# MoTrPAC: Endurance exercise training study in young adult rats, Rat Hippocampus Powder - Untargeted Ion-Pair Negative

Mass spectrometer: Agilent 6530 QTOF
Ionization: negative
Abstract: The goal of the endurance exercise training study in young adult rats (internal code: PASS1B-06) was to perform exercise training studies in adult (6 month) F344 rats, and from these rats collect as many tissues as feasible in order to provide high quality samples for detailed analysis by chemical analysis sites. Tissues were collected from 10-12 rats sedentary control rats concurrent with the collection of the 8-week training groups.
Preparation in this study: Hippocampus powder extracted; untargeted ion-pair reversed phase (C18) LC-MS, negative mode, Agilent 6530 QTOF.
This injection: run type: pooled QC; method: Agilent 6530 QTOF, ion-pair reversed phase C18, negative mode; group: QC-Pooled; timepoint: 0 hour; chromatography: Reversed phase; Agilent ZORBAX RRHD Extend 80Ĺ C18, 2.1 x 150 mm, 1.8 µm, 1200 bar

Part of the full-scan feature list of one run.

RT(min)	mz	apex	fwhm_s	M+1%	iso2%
17.21	878.658	1.6e3	18	-	-
17.23	957.633	2.1e3	35	-	-
17.23	1115.520	1.8e3	9	-	-
17.23	491.324	1.3e3	18	-	-
17.24	819.595	3.6e3	48	-	-
17.24	409.311	3.2e3	8	38	-
17.24	783.546	1.2e3	10	-	-
17.24	877.659	9.3e2	9	-	-
17.26	812.510	1.3e3	5	-	-
17.26	836.523	1.3e3	9	-	-
17.26	853.558	9.8e2	24	-	-
17.28	410.160	9.7e2	16	-	-
17.29	850.536	1.8e3	11	-	-
17.29	835.580	1.1e3	9	-	-
17.29	738.510	1.0e3	20	-	-
17.29	851.644	9.5e2	8	-	-
17.31	472.347	3.1e3	9	40	-
17.31	1097.539	1.0e3	13	75	-
17.31	606.381	9.4e2	8	-	-
17.33	1087.027	1.7e3	7	66	-
17.33	901.592	1.6e3	10	-	-
17.33	910.645	1.1e3	19	-	-
17.33	808.484	1.0e3	11	-	-
17.33	576.375	9.6e2	14	-	-
17.34	878.514	2.7e3	55	-	-
17.34	838.569	1.2e3	8	-	-
17.34	851.540	1.1e3	6	-	-
17.36	1088.025	1.3e3	11	-	-
17.36	402.297	9.3e2	21	-	-
17.38	803.617	2.2e3	17	-	-
17.38	712.617	1.1e3	16	-	-
17.39	873.570	2.3e3	17	-	-
17.39	387.026	1.2e3	29	-	-
17.39	760.585	1.1e3	16	-	-
17.39	965.503	9.6e2	13	-	-
17.41	963.529	1.2e3	19	-	-
17.46	477.953	1.3e3	23	-	-
